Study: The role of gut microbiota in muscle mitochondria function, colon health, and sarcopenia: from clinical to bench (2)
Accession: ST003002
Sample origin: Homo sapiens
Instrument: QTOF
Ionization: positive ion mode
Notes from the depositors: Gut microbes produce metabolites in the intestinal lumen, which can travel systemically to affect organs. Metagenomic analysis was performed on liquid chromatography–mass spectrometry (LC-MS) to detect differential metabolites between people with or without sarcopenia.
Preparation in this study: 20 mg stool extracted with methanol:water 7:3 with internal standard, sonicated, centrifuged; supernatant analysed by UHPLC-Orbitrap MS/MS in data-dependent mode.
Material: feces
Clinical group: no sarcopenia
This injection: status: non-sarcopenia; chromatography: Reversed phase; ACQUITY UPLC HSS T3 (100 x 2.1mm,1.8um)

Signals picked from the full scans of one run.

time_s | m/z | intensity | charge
397 | 95.086 | 8.7e2 | -
397 | 175.148 | 7.5e2 | -
397 | 367.207 | 2.9e2 | -
398 | 81.070 | 6.0e2 | -
398 | 109.101 | 5.1e2 | -
398 | 206.148 | 2.9e2 | -
398 | 211.169 | 8.6e2 | -
398 | 193.159 | 8.3e2 | -
398 | 262.981 | 7.9e2 | -
398 | 266.152 | 4.8e2 | -
399 | 410.290 | 8.1e2 | -
399 | 279.093 | 3.7e2 | -
400 | 281.173 | 3.4e2 | -
401 | 107.967 | 4.2e2 | -
401 | 339.042 | 3.1e2 | -
401 | 80.948 | 2.9e2 | -
402 | 158.154 | 8.3e2 | -
402 | 209.154 | 3.3e2 | -
402 | 187.065 | 2.5e2 | -
402 | 267.195 | 4.1e2 | -
402 | 442.351 | 2.8e2 | -
403 | 346.258 | 7.7e2 | -
403 | 223.170 | 5.3e2 | -
403 | 360.238 | 2.9e2 | -
405 | 365.193 | 3.8e2 | -
405 | 293.210 | 1.1e3 | -
405 | 368.279 | 5.6e2 | -
405 | 307.189 | 5.4e2 | -
405 | 256.263 | 5.1e2 | -
405 | 367.208 | 2.5e2 | -
406 | 333.203 | 1.0e3 | -
406 | 356.280 | 3.7e2 | -
406 | 107.070 | 3.6e2 | -
407 | 240.987 | 3.5e2 | -
407 | 80.948 | 3.1e2 | -
407 | 291.194 | 3.9e2 | -
407 | 410.290 | 3.1e2 | -
408 | 328.248 | 8.6e2 | -
408 | 390.264 | 3.1e2 | -
408 | 344.280 | 5.1e2 | -
408 | 529.889 | 4.3e2 | -
408 | 283.190 | 3.2e2 | -
409 | 255.195 | 3.6e2 | -
409 | 351.214 | 8.9e2 | -
410 | 369.224 | 3.3e2 | -
410 | 186.118 | 2.9e2 | -
410 | 364.268 | 2.8e2 | -
410 | 359.219 | 8.2e2 | -
410 | 301.215 | 6.7e2 | -
410 | 382.295 | 6.5e2 | -
410 | 311.221 | 4.9e2 | -
410 | 253.216 | 4.2e2 | -
411 | 319.227 | 6.7e2 | -
412 | 424.305 | 6.8e2 | -
412 | 699.282 | 3.4e2 | -
412 | 464.282 | 6.4e2 | -
413 | 391.284 | 6.4e2 | -
413 | 837.549 | 3.7e2 | -
414 | 908.587 | 3.7e2 | -
414 | 431.276 | 1.1e3 | -
418 | 450.320 | 8.3e2 | -
418 | 488.273 | 6.4e2 | -
418 | 880.587 | 5.4e2 | -
419 | 265.179 | 3.9e2 | -
419 | 283.190 | 3.4e2 | -
420 | 228.196 | 6.1e2 | -
420 | 329.066 | 4.7e2 | -
420 | 237.184 | 3.4e2 | -
421 | 250.177 | 3.1e2 | -
421 | 107.967 | 3.0e2 | -
421 | 333.203 | 9.7e2 | -
421 | 157.974 | 3.9e2 | -
422 | 365.193 | 3.0e2 | -
422 | 277.177 | 2.7e2 | -
422 | 394.294 | 5.7e2 | -
422 | 360.237 | 3.2e2 | -
423 | 328.248 | 8.0e2 | -
423 | 364.269 | 5.2e2 | -
423 | 324.290 | 5.0e2 | -
423 | 223.169 | 4.0e2 | -
423 | 263.162 | 3.5e2 | -
423 | 305.172 | 3.1e2 | -
423 | 325.199 | 2.6e2 | -
423 | 253.216 | 7.5e2 | -
423 | 817.580 | 4.2e2 | -
423 | 286.238 | 3.3e2 | -
424 | 281.247 | 5.0e2 | -
424 | 95.086 | 4.3e2 | -
424 | 237.185 | 3.3e2 | -
424 | 337.235 | 2.7e2 | -
424 | 355.263 | 5.5e2 | -
424 | 373.274 | 5.2e2 | -
424 | 323.183 | 4.4e2 | -
424 | 81.070 | 4.1e2 | -
424 | 839.561 | 3.2e2 | -
425 | 431.276 | 1.0e3 | -
425 | 298.273 | 5.9e2 | -
426 | 470.383 | 7.2e2 | -
426 | 255.195 | 4.1e2 | -
426 | 353.229 | 4.8e2 | -
426 | 287.237 | 4.1e2 | -
426 | 287.139 | 3.1e2 | -
426 | 275.200 | 2.9e2 | -
426 | 267.196 | 2.7e2 | -
427 | 351.214 | 1.1e3 | 1
427 | 241.179 | 3.7e2 | -
428 | 309.205 | 7.1e2 | -
428 | 311.221 | 6.6e2 | -
428 | 359.075 | 5.5e2 | -
429 | 346.258 | 1.1e3 | -
429 | 107.070 | 2.8e2 | -
429 | 158.997 | 3.9e2 | -
430 | 591.316 | 1.1e3 | 1
430 | 369.224 | 4.5e2 | -
431 | 412.305 | 4.9e2 | -
431 | 130.159 | 4.0e2 | -
431 | 229.141 | 3.8e2 | -
431 | 288.290 | 9.0e2 | -
432 | 89.060 | 4.6e2 | -
432 | 228.129 | 8.2e2 | -
433 | 80.948 | 3.1e2 | -
433 | 99.979 | 2.4e2 | -
434 | 392.280 | 4.9e2 | -
434 | 370.294 | 2.5e2 | -
436 | 240.987 | 3.6e2 | -
437 | 258.279 | 9.0e2 | -
437 | 208.170 | 5.9e2 | -
438 | 335.219 | 1.0e3 | -
438 | 277.176 | 3.2e2 | -
439 | 369.347 | 4.5e2 | -
439 | 305.173 | 4.0e2 | -
440 | 187.064 | 2.7e2 | -
440 | 261.101 | 2.8e2 | -
440 | 95.085 | 2.7e2 | -
441 | 453.167 | 9.5e2 | -
441 | 119.085 | 9.0e2 | -
441 | 356.055 | 8.5e2 | -
441 | 432.237 | 9.9e2 | -
442 | 163.133 | 7.1e2 | -
442 | 297.242 | 4.1e2 | -
442 | 323.183 | 3.3e2 | -
442 | 281.246 | 2.8e2 | -
442 | 361.235 | 5.0e2 | -
442 | 414.321 | 3.9e2 | -
442 | 81.070 | 3.6e2 | -
442 | 279.232 | 3.5e2 | -
443 | 307.189 | 4.1e2 | -
443 | 94.041 | 4.6e2 | -
445 | 277.178 | 2.9e2 | -
445 | 207.158 | 2.5e2 | -
446 | 157.018 | 8.6e2 | -
447 | 80.948 | 2.6e2 | -
448 | 81.070 | 3.7e2 | -
448 | 95.086 | 3.1e2 | -
448 | 364.269 | 4.0e2 | -
448 | 585.268 | 3.7e2 | -
448 | 237.185 | 2.6e2 | -
449 | 357.279 | 6.3e2 | -
449 | 251.201 | 6.2e2 | -
449 | 349.198 | 4.4e2 | -
450 | 603.220 | 5.9e2 | -
450 | 637.157 | 4.6e2 | -
450 | 396.310 | 7.5e2 | -
451 | 453.346 | 4.3e2 | -
451 | 279.232 | 2.5e2 | -
452 | 297.242 | 4.2e2 | -
455 | 773.491 | 7.8e2 | -
455 | 414.215 | 7.4e2 | -
455 | 421.316 | 4.5e2 | -
458 | 240.987 | 3.3e2 | -
458 | 229.141 | 3.2e2 | -
458 | 89.060 | 4.0e2 | -
459 | 373.162 | 6.4e2 | -
459 | 349.197 | 3.2e2 | -
459 | 323.183 | 3.0e2 | -
459 | 426.261 | 3.9e2 | -
460 | 186.118 | 2.9e2 | -
460 | 286.237 | 2.7e2 | -
463 | 446.253 | 1.1e3 | -
463 | 107.086 | 6.2e2 | -
463 | 295.117 | 5.6e2 | -
464 | 846.440 | 6.0e2 | -
464 | 867.368 | 3.9e2 | -
464 | 77.039 | 3.6e2 | -
464 | 91.055 | 1.1e3 | -
464 | 751.437 | 6.9e2 | -
464 | 397.201 | 4.5e2 | -
467 | 262.981 | 8.8e2 | -
467 | 303.308 | 4.3e2 | -
467 | 158.997 | 4.2e2 | -
469 | 107.967 | 6.1e2 | -
469 | 207.159 | 2.6e2 | -
469 | 351.214 | 7.3e2 | -
469 | 581.238 | 3.6e2 | -
470 | 107.070 | 3.3e2 | -
470 | 582.245 | 3.0e2 | -
470 | 104.993 | 8.7e2 | -
470 | 332.279 | 3.2e2 | -
471 | 337.235 | 8.1e2 | -
473 | 529.889 | 4.7e2 | -
